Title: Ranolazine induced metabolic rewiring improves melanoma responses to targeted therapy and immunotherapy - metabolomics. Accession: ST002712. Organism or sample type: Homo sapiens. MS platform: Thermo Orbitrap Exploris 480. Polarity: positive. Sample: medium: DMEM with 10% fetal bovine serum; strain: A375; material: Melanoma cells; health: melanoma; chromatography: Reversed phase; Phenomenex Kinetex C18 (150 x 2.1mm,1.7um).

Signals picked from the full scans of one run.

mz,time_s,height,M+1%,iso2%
314.779,40,3.3e6,-,-
198.862,40,2.9e6,-,-
138.907,40,2.9e6,-,-
196.865,40,2.9e6,-,-
258.818,40,2.9e6,-,-
282.844,40,2.6e6,-,-
372.738,40,2.5e6,-,-
180.904,40,2.4e6,-,-
312.782,40,2.2e6,-,-
374.735,40,2.1e6,-,-
316.776,40,2.1e6,-,-
432.694,40,2.0e6,-,-
430.697,40,2.0e6,-,-
456.720,40,1.9e6,-,-
370.741,40,1.4e6,-,-
490.652,40,1.3e6,-,-
458.717,40,1.2e6,-,-
454.723,40,1.1e6,-,-
516.676,40,1.1e6,-,-
434.691,40,1.1e6,-,-
514.679,40,1.1e6,-,-
272.795,40,1.1e6,-,-
548.611,40,1.0e6,-,-
376.732,40,9.1e5,-,-
184.073,40,2.8e7,5,-
258.110,40,5.0e6,10,-
105.110,40,2.4e6,-,-
90.055,40,2.0e6,-,-
120.066,40,1.9e6,-,-
258.865,40,1.4e6,-,-
147.076,40,1.3e6,-,-
148.060,40,8.9e6,5,-
137.071,40,7.8e6,7,-
132.077,40,5.5e6,-,-
192.024,40,3.4e6,-,-
214.006,40,1.7e6,-,-
271.965,40,1.5e6,-,-
130.050,40,1.1e6,-,-
311.983,40,1.0e6,-,-
212.043,40,9.6e5,-,-
333.965,40,9.2e5,-,-
162.112,40,6.4e6,8,-
118.086,40,1.7e6,-,-
116.071,41,4.1e6,-,-
132.077,41,3.8e7,4,1
332.562,41,1.0e6,-,-
308.091,42,5.8e7,11,5
330.073,42,2.4e7,11,5
204.123,42,1.5e7,11,-
182.081,42,1.1e7,9,-
352.055,42,9.8e6,10,-
374.037,42,5.9e6,11,-
170.081,42,5.2e6,-,-
72.081,42,3.7e6,-,-
218.139,42,2.2e6,-,-
344.059,42,2.1e6,-,-
450.032,42,2.0e6,-,-
215.016,42,1.8e6,-,-
198.037,42,1.8e6,-,-
472.014,42,1.6e6,-,-
134.027,42,1.5e6,-,-
431.996,42,1.5e6,-,-
493.996,42,1.5e6,-,-
119.090,42,1.3e6,-,-
346.047,42,1.1e6,-,-
327.080,42,9.8e5,-,-
132.102,42,3.4e7,7,-
148.043,42,7.6e6,-,-
86.097,42,6.3e6,3,-
166.053,42,1.4e6,-,-
173.078,42,1.1e6,-,-
178.993,42,1.1e6,-,-
80.948,42,1.1e7,-,-
164.930,42,1.5e7,-,-
142.948,42,8.6e6,-,-
216.923,42,1.4e6,-,-
222.889,43,5.0e6,-,-
314.779,43,1.8e6,-,-
338.806,43,1.6e6,-,-
340.803,43,1.5e6,-,-
372.738,43,1.3e6,-,-
312.782,43,1.2e6,-,-
398.762,43,1.2e6,-,-
316.776,43,1.2e6,-,-
456.720,43,1.1e6,-,-
374.735,43,1.0e6,-,-
430.697,43,9.1e5,-,-
342.847,43,1.5e6,-,-
284.889,43,1.1e6,-,-
98.984,43,1.4e7,-,-
320.866,43,1.2e6,-,-
98.984,44,1.4e7,-,-
262.907,44,3.6e6,-,-
382.866,44,1.1e6,-,-
330.073,45,5.2e6,11,4
258.110,45,2.6e6,9,-
343.212,45,9.9e5,20,-
159.113,45,1.5e6,-,-
98.984,45,2.6e7,0,1
308.091,46,2.0e7,10,4
166.086,46,2.5e6,-,-
112.112,46,2.9e6,8,-
148.043,46,5.3e6,5,5
182.081,46,4.5e6,12,-
166.053,46,1.7e6,5,5
220.118,46,1.4e6,11,-
256.264,46,1.1e6,18,-
322.077,47,9.5e5,13,-
132.102,49,1.2e7,-,-
308.091,51,8.0e6,11,5
132.102,53,1.5e7,7,-
86.097,53,2.5e6,-,-
159.113,55,1.5e6,-,-
182.081,56,2.4e6,10,-
132.102,58,1.2e7,-,-
86.097,60,2.2e6,5,-
132.102,61,1.3e7,0,-
81.521,62,1.6e6,-,-
98.512,67,1.7e6,-,-
89.507,68,1.6e6,-,-
90.526,70,2.1e6,-,-
81.521,70,1.6e6,-,-
90.526,72,2.1e6,-,-
81.521,78,1.7e6,-,-
90.526,81,2.1e6,-,-
81.521,83,1.6e6,-,-
166.086,87,8.9e6,10,1
120.081,87,1.0e6,8,-
297.082,89,9.1e5,-,-
81.521,91,1.7e6,-,-
158.003,91,1.1e6,-,-
98.512,96,1.7e6,-,-
81.521,99,1.4e6,-,-
80.050,101,1.6e6,-,-
80.050,103,2.0e6,-,-
220.118,104,4.0e6,10,1
217.105,105,1.0e6,9,-
298.097,106,1.5e6,12,-
232.154,106,1.1e6,13,-
239.149,106,1.9e6,9,-
261.131,106,1.8e6,9,-
176.074,106,1.4e6,6,3
205.097,106,4.3e7,12,1
188.071,106,3.0e7,12,-
80.050,107,3.8e6,-,-
300.202,107,9.8e5,13,-
241.204,109,4.4e6,31,-
215.125,110,2.2e6,10,-
342.264,111,6.2e6,20,2
80.050,111,5.6e6,-,-
425.215,111,2.2e6,21,4
403.233,112,7.9e6,22,3
172.133,112,2.2e6,10,-
353.117,113,1.4e6,19,-
111.020,113,3.6e6,-,-
110.020,113,3.2e6,-,-
329.160,113,9.5e5,-,-
273.167,113,2.0e6,11,-
251.185,113,1.3e6,13,-
99.512,113,9.8e5,-,-
127.112,114,1.3e6,8,-
115.075,114,1.2e6,11,-
111.020,114,4.6e6,-,-
246.243,114,2.0e6,14,-
112.018,114,2.0e6,-,-
137.133,114,1.0e6,11,-
115.075,114,2.4e6,6,-
202.217,114,1.3e6,13,-
565.367,114,1.3e7,36,6
80.050,116,8.0e6,-,-
185.115,116,2.9e6,9,-
163.133,116,2.0e6,9,3
109.101,116,1.6e6,7,-
89.507,117,3.4e6,-,-
367.209,117,9.3e5,20,-
80.050,118,9.2e6,-,-
89.507,118,3.6e6,-,-
274.274,119,8.2e6,18,-
316.285,119,1.3e6,20,-
455.168,119,1.0e6,27,-
230.248,119,4.3e6,14,-
244.191,119,1.7e6,15,-
226.180,119,1.6e6,13,-
288.253,119,1.2e6,17,-
405.285,119,1.4e6,23,-
427.267,120,4.0e6,23,3
272.258,120,3.1e6,17,-
387.274,120,1.5e6,21,-
154.990,120,1.6e6,4,-
391.284,120,1.3e6,25,-
113.964,120,1.1e6,-,-
110.020,120,8.0e6,-,-
98.512,120,3.1e6,-,-
80.050,120,1.1e7,-,-
85.076,120,1.5e6,-,-
91.054,121,2.2e6,-,-
381.131,121,1.3e8,23,2
397.105,121,9.8e6,19,7
147.065,121,7.1e6,6,-
386.109,121,3.4e6,52,-
